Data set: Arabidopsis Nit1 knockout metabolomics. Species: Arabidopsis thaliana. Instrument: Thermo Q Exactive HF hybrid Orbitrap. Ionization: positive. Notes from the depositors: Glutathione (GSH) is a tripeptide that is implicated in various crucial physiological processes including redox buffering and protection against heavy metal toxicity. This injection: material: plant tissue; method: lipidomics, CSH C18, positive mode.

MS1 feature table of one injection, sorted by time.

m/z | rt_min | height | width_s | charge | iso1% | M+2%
244.2061 | 0.72 | 9.7e5 | 2 | - | - | -
363.2620 | 0.73 | 1.2e6 | 2 | - | - | -
343.2269 | 0.73 | 7.4e5 | 3 | 1 | 22 | -
420.2746 | 0.73 | 5.7e5 | 2 | 1 | 34 | -
509.2725 | 0.75 | 2.8e6 | 2 | 1 | 27 | -
504.3172 | 0.75 | 1.8e6 | 1 | - | - | -
214.2522 | 0.75 | 8.4e5 | 2 | - | - | -
149.0599 | 0.75 | 8.3e5 | 2 | - | - | -
325.2374 | 0.75 | 7.1e5 | 1 | - | - | -
332.1496 | 0.75 | 6.9e5 | 2 | - | - | -
360.1808 | 0.75 | 5.9e5 | 1 | - | - | -
277.1801 | 0.75 | 5.6e5 | 1 | - | - | -
315.1227 | 0.75 | 5.5e5 | 1 | - | - | -
599.4100 | 0.75 | 4.1e6 | 1 | 1 | 46 | -
378.2906 | 0.75 | 2.3e6 | 1 | 1 | 25 | -
293.2113 | 0.75 | 1.3e6 | 1 | - | - | -
833.4662 | 0.75 | 1.2e6 | 2 | - | - | -
301.2165 | 0.75 | 8.7e5 | 1 | - | - | -
181.1224 | 0.75 | 8.0e5 | 2 | 1 | 11 | -
372.2747 | 0.75 | 7.2e5 | 1 | - | - | -
230.2479 | 0.75 | 6.4e5 | 1 | - | - | -
358.2955 | 0.75 | 6.2e5 | 2 | - | - | -
348.3264 | 0.75 | 5.8e5 | 2 | - | - | -
338.2692 | 0.75 | 5.7e5 | 1 | - | - | -
353.2689 | 0.75 | 5.5e5 | 1 | - | - | -
1045.3267 | 0.75 | 5.2e5 | 2 | 2 | 75 | -
367.2469 | 0.75 | 5.0e5 | 3 | - | - | -
283.2058 | 0.75 | 4.9e5 | 1 | - | - | -
383.2584 | 0.75 | 4.8e5 | 1 | - | - | -
288.2535 | 0.75 | 4.8e5 | 3 | - | - | -
360.3111 | 0.76 | 8.7e5 | 1 | - | - | -
213.1490 | 0.76 | 6.5e5 | 1 | - | - | -
350.2544 | 0.77 | 8.9e5 | 4 | - | - | -
149.0235 | 0.78 | 3.0e6 | 8 | - | - | -
131.1292 | 0.78 | 2.0e6 | 4 | - | - | -
331.2172 | 0.79 | 4.9e5 | 3 | 1 | 22 | -
233.1119 | 0.87 | 5.1e5 | 6 | 1 | 8 | -
279.1018 | 0.89 | 6.6e5 | 3 | 1 | 20 | -
131.1292 | 0.90 | 1.5e6 | 5 | - | - | -
599.4102 | 0.90 | 7.1e5 | 4 | 1 | 41 | 13
244.2274 | 0.90 | 1.6e6 | 5 | 1 | 16 | -
518.3247 | 0.90 | 1.3e6 | 6 | - | - | -
312.1961 | 0.91 | 5.4e5 | 4 | 1 | 23 | -
141.0005 | 0.92 | 3.0e6 | 32 | - | - | -
259.1476 | 0.92 | 4.9e5 | 16 | - | - | -
149.0235 | 0.95 | 2.9e6 | 6 | - | - | -
316.2849 | 0.95 | 4.8e5 | 5 | 1 | 23 | -
327.2322 | 0.95 | 6.6e5 | 4 | 1 | 23 | -
316.2274 | 0.98 | 4.9e5 | 4 | 1 | 29 | -
131.1294 | 0.98 | 1.2e6 | 3 | - | - | -
293.2113 | 0.99 | 9.4e5 | 5 | 1 | 17 | 12
294.2066 | 0.99 | 6.0e5 | 3 | 1 | 19 | -
308.2562 | 1.01 | 3.2e6 | 4 | 1 | 19 | 1
268.2637 | 1.01 | 2.3e6 | 4 | 1 | 20 | -
294.2641 | 1.01 | 8.1e5 | 4 | 1 | 17 | -
277.2374 | 1.01 | 5.8e5 | 4 | 1 | 17 | -
267.1858 | 1.02 | 2.0e6 | 7 | - | - | -
480.3536 | 1.02 | 1.6e6 | 3 | 1 | 24 | 3
457.2776 | 1.02 | 5.7e5 | 3 | 1 | 19 | -
422.3745 | 1.04 | 8.4e5 | 4 | 1 | 24 | -
267.1727 | 1.05 | 6.6e5 | 3 | 1 | 14 | -
367.2459 | 1.05 | 5.5e5 | 4 | 1 | 25 | -
520.3404 | 1.07 | 3.9e6 | 3 | 1 | 27 | 5
131.1292 | 1.07 | 9.5e5 | 9 | - | - | -
537.3040 | 1.07 | 9.0e5 | 3 | 1 | 24 | -
532.3484 | 1.07 | 4.9e5 | 3 | - | - | -
383.2584 | 1.08 | 1.5e6 | 3 | 1 | 30 | -
364.2697 | 1.09 | 1.2e6 | 3 | 1 | 18 | -
478.2933 | 1.09 | 6.2e5 | 4 | 1 | 27 | -
271.2271 | 1.09 | 5.3e5 | 6 | 1 | 16 | -
286.2380 | 1.10 | 4.9e5 | 3 | - | - | -
335.1256 | 1.11 | 2.5e6 | 2 | 1 | 19 | -
279.2320 | 1.11 | 5.5e5 | 5 | 1 | 25 | -
318.3005 | 1.13 | 1.3e6 | 4 | 1 | 22 | -
537.3040 | 1.13 | 5.8e5 | 4 | 1 | 35 | -
520.3403 | 1.15 | 3.8e6 | 3 | 1 | 28 | 5
268.1940 | 1.15 | 2.0e6 | 3 | - | - | -
820.5219 | 1.15 | 7.1e5 | 4 | 1 | 53 | -
295.2271 | 1.16 | 5.1e6 | 3 | 1 | 19 | 2
792.4902 | 1.16 | 3.8e6 | 4 | 1 | 46 | 14
340.2849 | 1.16 | 3.8e6 | 3 | 1 | 24 | 2
317.2090 | 1.16 | 2.2e6 | 3 | 1 | 20 | -
613.4104 | 1.16 | 1.3e6 | 4 | 1 | 44 | -
312.2535 | 1.16 | 1.2e6 | 3 | 1 | 19 | -
184.0997 | 1.16 | 9.2e5 | 2 | 1 | 9 | -
466.2933 | 1.16 | 8.0e5 | 3 | 1 | 25 | -
237.1851 | 1.16 | 7.9e5 | 3 | 1 | 19 | -
259.2058 | 1.16 | 4.9e5 | 3 | - | - | -
478.2933 | 1.16 | 4.9e5 | 3 | 1 | 32 | -
347.2197 | 1.16 | 4.7e5 | 4 | 1 | 31 | -
397.2930 | 1.19 | 1.1e6 | 5 | 1 | 25 | -
357.3004 | 1.19 | 6.5e5 | 5 | 1 | 20 | -
399.2510 | 1.20 | 1.3e6 | 3 | 1 | 21 | -
214.1020 | 1.20 | 9.3e5 | 58 | - | - | -
141.0005 | 1.20 | 2.9e6 | 9 | - | - | -
409.2740 | 1.21 | 2.2e6 | 4 | 1 | 31 | 5
317.1152 | 1.21 | 9.2e5 | 3 | 1 | 17 | 5
579.2932 | 1.21 | 8.1e5 | 2 | 1 | 35 | -
366.2642 | 1.21 | 6.8e5 | 3 | 1 | 27 | -
247.2270 | 1.23 | 1.2e6 | 3 | 1 | 16 | -
